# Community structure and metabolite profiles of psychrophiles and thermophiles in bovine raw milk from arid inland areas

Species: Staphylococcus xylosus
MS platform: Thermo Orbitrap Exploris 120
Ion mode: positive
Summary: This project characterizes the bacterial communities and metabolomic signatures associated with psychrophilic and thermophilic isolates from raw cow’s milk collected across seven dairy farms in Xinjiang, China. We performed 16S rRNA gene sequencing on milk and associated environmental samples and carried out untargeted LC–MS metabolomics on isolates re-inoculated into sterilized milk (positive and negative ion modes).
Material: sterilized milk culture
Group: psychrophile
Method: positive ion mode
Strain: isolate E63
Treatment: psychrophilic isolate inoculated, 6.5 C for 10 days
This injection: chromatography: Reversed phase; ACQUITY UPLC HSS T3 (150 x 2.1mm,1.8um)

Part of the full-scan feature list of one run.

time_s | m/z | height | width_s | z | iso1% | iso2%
199 | 208.133 | 7.2e4 | 39 | - | - | -
200 | 300.701 | 6.1e4 | 10 | - | - | -
200 | 300.199 | 1.4e5 | 10 | 1 | 10 | -
200 | 180.066 | 5.1e4 | 7 | - | - | -
201 | 768.537 | 1.6e5 | 4 | 1 | 45 | 16
201 | 271.178 | 1.4e5 | 5 | - | - | -
201 | 115.964 | 9.8e4 | 4 | - | - | -
202 | 344.228 | 3.1e5 | 3 | 1 | 16 | -
202 | 125.986 | 1.3e5 | 48 | - | - | -
202 | 349.184 | 4.6e4 | 3 | - | - | -
202 | 124.087 | 2.0e5 | 7 | - | - | -
202 | 327.202 | 1.2e5 | 4 | 1 | 21 | -
202 | 252.160 | 6.9e4 | 23 | - | - | -
202 | 192.139 | 6.7e4 | 29 | - | - | -
202 | 271.680 | 5.3e4 | 4 | - | - | -
202 | 287.209 | 4.9e4 | 3 | - | - | -
202 | 193.138 | 6.0e4 | 4 | - | - | -
202 | 310.374 | 5.3e4 | 7 | - | - | -
202 | 301.141 | 1.4e5 | 169 | - | - | -
202 | 629.401 | 5.4e4 | 4 | - | - | -
203 | 302.197 | 6.0e4 | 4 | - | - | -
203 | 128.951 | 9.5e4 | 76 | - | - | -
203 | 113.096 | 9.3e4 | 4 | - | - | -
203 | 315.204 | 2.5e5 | 4 | 2 | 40 | -
204 | 111.020 | 4.0e5 | 8 | - | - | -
204 | 115.964 | 8.3e4 | 2 | - | - | -
205 | 223.154 | 2.1e5 | 5 | - | - | -
205 | 124.087 | 2.0e5 | 2 | - | - | -
205 | 227.500 | 1.7e5 | 3 | 3 | 51 | -
205 | 340.746 | 5.0e4 | 3 | 2 | 57 | -
206 | 245.136 | 3.0e5 | 5 | 1 | 11 | -
206 | 198.992 | 4.6e4 | 5 | - | - | -
206 | 115.964 | 8.0e4 | 3 | - | - | -
206 | 102.034 | 1.0e5 | 25 | - | - | -
206 | 293.191 | 8.8e4 | 4 | - | - | -
207 | 280.858 | 2.3e5 | 3 | 3 | 44 | -
207 | 420.783 | 1.3e5 | 3 | 2 | 56 | -
207 | 376.124 | 4.6e4 | 16 | - | - | -
207 | 394.135 | 7.6e4 | 32 | - | - | -
208 | 266.183 | 5.2e4 | 2 | - | - | -
209 | 124.087 | 2.5e5 | 3 | - | - | -
209 | 115.964 | 9.1e4 | 2 | - | - | -
209 | 375.767 | 6.0e4 | 4 | 2 | 67 | -
209 | 251.182 | 4.3e4 | 1 | - | - | -
210 | 868.554 | 6.8e4 | 3 | 1 | 58 | 16
210 | 428.799 | 6.6e4 | 4 | 2 | 55 | -
210 | 250.847 | 5.3e4 | 4 | - | - | -
210 | 114.972 | 2.1e5 | 33 | - | - | -
210 | 261.523 | 6.1e4 | 3 | 3 | 36 | -
210 | 161.060 | 2.9e5 | 3 | 1 | 11 | -
210 | 124.087 | 2.8e5 | 2 | - | - | -
210 | 405.778 | 1.7e5 | 3 | 2 | 52 | -
210 | 412.767 | 1.1e5 | 3 | 2 | 72 | -
211 | 275.514 | 3.0e5 | 3 | 3 | 43 | -
211 | 270.854 | 2.9e5 | 3 | 3 | 46 | -
211 | 278.186 | 8.0e4 | 5 | 2 | 39 | -
211 | 171.099 | 1.3e5 | 5 | - | - | -
211 | 286.202 | 1.3e5 | 4 | 3 | 47 | -
211 | 337.218 | 9.1e4 | 3 | 2 | 33 | -
211 | 272.151 | 4.9e4 | 15 | - | - | -
212 | 321.893 | 7.8e4 | 6 | - | - | -
212 | 256.179 | 6.4e4 | 2 | 3 | 66 | -
212 | 241.671 | 1.0e5 | 5 | - | - | -
213 | 504.349 | 2.6e5 | 9 | 2 | 61 | -
213 | 337.237 | 1.8e5 | 8 | - | - | -
213 | 104.107 | 7.0e4 | 3 | - | - | -
213 | 322.227 | 4.4e4 | 4 | - | - | -
213 | 315.204 | 1.8e5 | 3 | 2 | 38 | -
213 | 253.430 | 5.9e4 | 8 | - | - | -
213 | 241.922 | 5.9e4 | 3 | - | - | -
213 | 272.186 | 2.8e5 | 3 | 1 | 14 | -
214 | 124.087 | 3.2e5 | 3 | - | - | -
214 | 457.295 | 1.8e5 | 9 | 2 | 31 | -
214 | 285.530 | 5.7e4 | 4 | - | - | -
215 | 253.180 | 2.8e5 | 7 | - | - | -
215 | 337.571 | 5.4e4 | 6 | - | - | -
215 | 351.912 | 3.9e5 | 10 | - | - | -
215 | 527.866 | 1.3e5 | 9 | - | - | -
215 | 352.247 | 1.1e5 | 5 | - | - | -
215 | 505.352 | 6.5e4 | 8 | - | - | -
215 | 310.374 | 4.9e4 | 2 | - | - | -
215 | 264.437 | 1.8e5 | 7 | - | - | -
215 | 125.986 | 1.3e5 | 54 | - | - | -
215 | 277.682 | 7.0e4 | 6 | - | - | -
216 | 527.365 | 4.3e5 | 11 | - | - | -
216 | 478.807 | 8.6e4 | 8 | - | - | -
216 | 369.907 | 6.3e4 | 4 | - | - | -
216 | 277.933 | 4.6e4 | 7 | - | - | -
216 | 548.877 | 1.9e5 | 12 | - | - | -
216 | 271.197 | 9.4e4 | 2 | 2 | 34 | -
216 | 322.714 | 4.9e4 | 4 | - | - | -
217 | 456.794 | 3.2e5 | 8 | - | - | -
217 | 643.417 | 4.4e4 | 4 | - | - | -
217 | 274.691 | 4.1e5 | 11 | - | - | -
217 | 145.065 | 1.4e5 | 3 | 1 | 14 | -
217 | 163.076 | 8.0e4 | 3 | - | - | -
217 | 393.210 | 7.5e4 | 3 | - | - | -
217 | 315.204 | 3.3e5 | 2 | 2 | 46 | -
217 | 371.228 | 1.3e5 | 3 | 1 | 19 | -
217 | 322.212 | 1.1e5 | 4 | - | - | -
